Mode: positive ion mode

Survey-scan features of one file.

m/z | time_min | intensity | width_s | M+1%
129.089 | 3.46 | 1.8e1 | 2 | -
316.217 | 3.47 | 4.7e1 | 2 | -
694.066 | 3.48 | 3.8e1 | 4 | -
141.954 | 3.48 | 3.2e1 | 7 | -
583.155 | 3.49 | 4.2e1 | 3 | 22
344.167 | 3.50 | 2.4e1 | 5 | -
186.951 | 3.50 | 2.3e1 | 7 | -
141.956 | 3.52 | 3.1e1 | 6 | -
259.104 | 3.53 | 4.1e1 | 4 | -
342.170 | 3.55 | 7.1e1 | 3 | -
379.068 | 3.55 | 3.7e1 | 2 | -
673.231 | 3.55 | 3.5e1 | 3 | -
543.133 | 3.55 | 1.8e1 | 3 | -
743.187 | 3.56 | 5.4e1 | 3 | -
420.067 | 3.56 | 1.8e1 | 3 | -
296.122 | 3.58 | 1.7e1 | 4 | -
429.127 | 3.59 | 2.1e1 | 3 | -
377.159 | 3.59 | 1.8e1 | 6 | -
634.048 | 3.59 | 4.1e1 | 3 | -
603.118 | 3.60 | 8.0e1 | 4 | -
680.045 | 3.60 | 3.7e1 | 3 | -
607.585 | 3.61 | 5.8e1 | 4 | -
615.103 | 3.61 | 3.0e1 | 6 | -
691.040 | 3.61 | 1.8e1 | 4 | -
141.952 | 3.62 | 2.8e1 | 3 | -
437.173 | 3.63 | 3.5e1 | 6 | -
349.253 | 3.64 | 4.3e1 | 4 | -
369.111 | 3.64 | 4.5e1 | 4 | -
727.192 | 3.66 | 7.0e1 | 4 | -
141.955 | 3.67 | 3.2e1 | 5 | -
565.135 | 3.67 | 2.4e1 | 5 | -
293.106 | 3.68 | 3.2e1 | 3 | -
147.039 | 3.69 | 6.0e1 | 2 | -
280.075 | 3.69 | 2.8e1 | 4 | -
773.193 | 3.70 | 7.7e1 | 3 | -
616.242 | 3.70 | 4.7e1 | 4 | -
402.146 | 3.70 | 4.3e1 | 4 | -
655.169 | 3.70 | 3.7e1 | 4 | -
621.206 | 3.71 | 3.5e1 | 3 | -
457.092 | 3.71 | 1.5e1 | 4 | -
186.951 | 3.75 | 2.5e1 | 4 | -
667.826 | 3.75 | 5.4e1 | 4 | -
111.017 | 3.75 | 2.5e1 | 29 | -
668.816 | 3.76 | 1.6e1 | 4 | -
259.107 | 3.76 | 1.4e1 | 9 | -
615.127 | 3.78 | 2.7e1 | 4 | -
607.583 | 3.79 | 6.7e1 | 4 | -
1217.186 | 3.79 | 4.9e1 | 4 | -
1794.287 | 3.79 | 4.4e1 | 3 | -
1796.316 | 3.79 | 4.4e1 | 3 | -
332.209 | 3.79 | 1.6e1 | 4 | -
1216.199 | 3.80 | 7.2e1 | 3 | -
681.055 | 3.80 | 5.2e1 | 6 | -
1193.254 | 3.80 | 4.8e1 | 4 | -
461.094 | 3.80 | 3.0e1 | 5 | -
598.142 | 3.80 | 2.9e1 | 5 | -
1183.237 | 3.81 | 5.9e1 | 4 | 81
1164.261 | 3.81 | 5.9e1 | 3 | -
680.045 | 3.81 | 5.6e1 | 7 | -
1184.262 | 3.81 | 3.9e1 | 6 | -
1200.230 | 3.81 | 1.4e1 | 4 | -
338.545 | 3.82 | 3.2e1 | 4 | -
177.047 | 3.83 | 5.5e1 | 4 | -
986.279 | 3.83 | 2.0e1 | 7 | -
177.051 | 3.84 | 4.7e1 | 4 | -
349.136 | 3.85 | 1.7e1 | 4 | -
634.045 | 3.86 | 6.9e1 | 5 | -
288.186 | 3.87 | 1.7e1 | 3 | -
588.134 | 3.88 | 2.8e1 | 2 | -
1151.255 | 3.89 | 2.9e1 | 2 | -
169.045 | 3.90 | 2.5e1 | 2 | -
141.954 | 3.91 | 2.1e1 | 4 | -
434.255 | 3.92 | 3.2e1 | 2 | -
614.411 | 3.93 | 5.8e1 | 3 | -
627.143 | 3.93 | 5.4e1 | 4 | -
669.050 | 3.93 | 1.9e1 | 3 | -
644.144 | 3.94 | 5.2e1 | 5 | -
625.132 | 3.95 | 2.8e1 | 4 | -
787.188 | 3.96 | 6.7e1 | 2 | -
662.060 | 3.96 | 1.4e1 | 5 | -
128.948 | 3.97 | 4.3e1 | 11 | -
111.018 | 3.97 | 2.4e1 | 3 | -
325.129 | 3.97 | 6.1e1 | 3 | -
758.192 | 3.97 | 4.1e1 | 2 | -
648.250 | 3.97 | 1.8e1 | 3 | -
422.150 | 3.98 | 5.8e1 | 3 | -
557.244 | 3.98 | 4.9e1 | 3 | -
177.049 | 3.98 | 3.0e1 | 5 | -
175.145 | 3.99 | 7.8e1 | 3 | -
263.138 | 3.99 | 2.1e1 | 7 | -
186.952 | 4.00 | 2.6e1 | 5 | -
583.133 | 4.00 | 2.5e1 | 3 | -
338.048 | 4.01 | 4.2e1 | 5 | -
580.121 | 4.01 | 1.6e1 | 6 | -
411.185 | 4.02 | 2.8e1 | 3 | -
373.083 | 4.03 | 3.2e1 | 2 | -
209.149 | 4.03 | 6.8e1 | 3 | -
561.026 | 4.03 | 5.8e1 | 4 | -
403.246 | 4.03 | 2.7e1 | 4 | -
618.056 | 4.05 | 6.6e1 | 3 | -
1184.197 | 4.05 | 6.3e1 | 2 | -
592.101 | 4.05 | 5.9e1 | 3 | -
653.779 | 4.05 | 2.7e1 | 4 | -
1747.332 | 4.06 | 8.2e1 | 3 | 58
1976.980 | 4.06 | 6.3e1 | 3 | -
603.093 | 4.06 | 4.3e1 | 3 | -
589.117 | 4.06 | 1.8e1 | 4 | -
1520.256 | 4.07 | 6.7e1 | 3 | -
564.631 | 4.07 | 5.6e1 | 2 | -
603.104 | 4.07 | 3.3e1 | 7 | -
1069.093 | 4.08 | 8.1e1 | 3 | -
434.006 | 4.09 | 8.2e1 | 3 | -
787.210 | 4.09 | 8.0e1 | 4 | -
304.158 | 4.09 | 4.9e1 | 2 | -
610.247 | 4.10 | 5.2e1 | 6 | -
595.162 | 4.11 | 4.5e1 | 5 | -
151.036 | 4.12 | 6.6e1 | 3 | -
141.956 | 4.12 | 3.3e1 | 6 | -
417.229 | 4.12 | 2.4e1 | 3 | -
593.148 | 4.12 | 2.2e1 | 4 | -
774.181 | 4.14 | 4.2e1 | 2 | -
589.267 | 4.14 | 2.3e1 | 4 | -
619.059 | 4.15 | 4.9e1 | 3 | -
603.095 | 4.15 | 4.7e1 | 6 | -
1747.319 | 4.15 | 3.7e1 | 3 | -
1694.429 | 4.16 | 7.1e1 | 2 | -
592.092 | 4.16 | 6.9e1 | 4 | -
1185.202 | 4.16 | 3.2e1 | 4 | -
1183.194 | 4.17 | 8.5e1 | 3 | -
1182.183 | 4.17 | 6.9e1 | 3 | -
618.058 | 4.17 | 6.6e1 | 4 | -
1151.259 | 4.17 | 6.5e1 | 4 | 72
445.103 | 4.17 | 3.7e1 | 6 | -
319.110 | 4.17 | 3.1e1 | 3 | -
665.069 | 4.18 | 3.8e1 | 4 | -
303.136 | 4.19 | 5.9e1 | 3 | -
932.118 | 4.19 | 3.3e1 | 3 | -
199.054 | 4.19 | 3.4e1 | 4 | -
155.065 | 4.19 | 3.0e1 | 3 | -
612.151 | 4.20 | 4.1e1 | 6 | -
665.252 | 4.21 | 2.1e1 | 4 | -
579.155 | 4.21 | 1.8e1 | 4 | -
157.999 | 4.21 | 1.4e1 | 5 | -
113.960 | 4.22 | 3.5e1 | 14 | -
757.194 | 4.23 | 4.6e1 | 7 | 46
168.064 | 4.25 | 4.9e1 | 2 | -
186.950 | 4.25 | 2.8e1 | 6 | -
151.031 | 4.26 | 2.2e1 | 4 | -
633.115 | 4.29 | 5.2e1 | 3 | -
533.165 | 4.29 | 4.0e1 | 5 | -
1837.363 | 4.29 | 3.8e1 | 3 | -
594.816 | 4.29 | 3.7e1 | 2 | -
1189.281 | 4.29 | 3.5e1 | 3 | 57
1783.469 | 4.29 | 3.5e1 | 2 | -
1213.256 | 4.29 | 3.3e1 | 3 | -
529.022 | 4.29 | 3.1e1 | 5 | -
1246.235 | 4.29 | 1.8e1 | 3 | -
627.137 | 4.29 | 1.5e1 | 6 | -
633.103 | 4.30 | 5.2e1 | 4 | -
599.780 | 4.30 | 2.3e1 | 3 | -
536.212 | 4.30 | 3.8e1 | 4 | -
919.369 | 4.30 | 1.5e1 | 3 | -
338.074 | 4.31 | 2.2e1 | 4 | -
151.035 | 4.31 | 1.9e1 | 3 | -
279.167 | 4.32 | 7.2e1 | 3 | -
787.206 | 4.32 | 2.8e1 | 5 | -
141.956 | 4.33 | 2.4e1 | 7 | -
815.206 | 4.35 | 4.2e1 | 2 | -
817.193 | 4.35 | 4.1e1 | 3 | -
113.962 | 4.35 | 4.1e1 | 5 | -
737.126 | 4.35 | 2.6e1 | 4 | -
579.154 | 4.35 | 4.7e1 | 3 | -
130.962 | 4.37 | 4.0e1 | 4 | -
811.109 | 4.38 | 7.1e1 | 3 | -
795.138 | 4.38 | 3.5e1 | 4 | -
426.023 | 4.38 | 3.0e1 | 4 | -
567.162 | 4.38 | 2.6e1 | 4 | -
105.031 | 4.39 | 6.4e1 | 3 | -
665.060 | 4.39 | 2.5e1 | 3 | -
594.133 | 4.39 | 1.6e1 | 5 | -
771.188 | 4.41 | 5.3e1 | 4 | -
143.103 | 4.41 | 2.2e1 | 2 | -
1382.327 | 4.41 | 4.3e1 | 2 | -
793.190 | 4.41 | 2.3e1 | 5 | -
285.162 | 4.41 | 2.0e1 | 5 | -
1250.329 | 4.41 | 1.7e1 | 2 | -
1302.223 | 4.42 | 6.4e1 | 3 | 71
785.165 | 4.42 | 6.2e1 | 5 | -
840.104 | 4.42 | 5.5e1 | 3 | -
1464.273 | 4.42 | 3.9e1 | 3 | -
340.054 | 4.42 | 2.2e1 | 6 | -
886.103 | 4.42 | 1.5e1 | 4 | -
801.166 | 4.43 | 7.3e1 | 4 | 75
545.185 | 4.43 | 1.9e1 | 6 | -
681.090 | 4.44 | 3.9e1 | 4 | -
804.395 | 4.46 | 4.7e1 | 2 | -
804.744 | 4.46 | 2.7e1 | 4 | -
796.901 | 4.46 | 1.9e1 | 4 | -
248.967 | 4.46 | 1.4e1 | 5 | -
581.164 | 4.47 | 2.9e1 | 4 | -
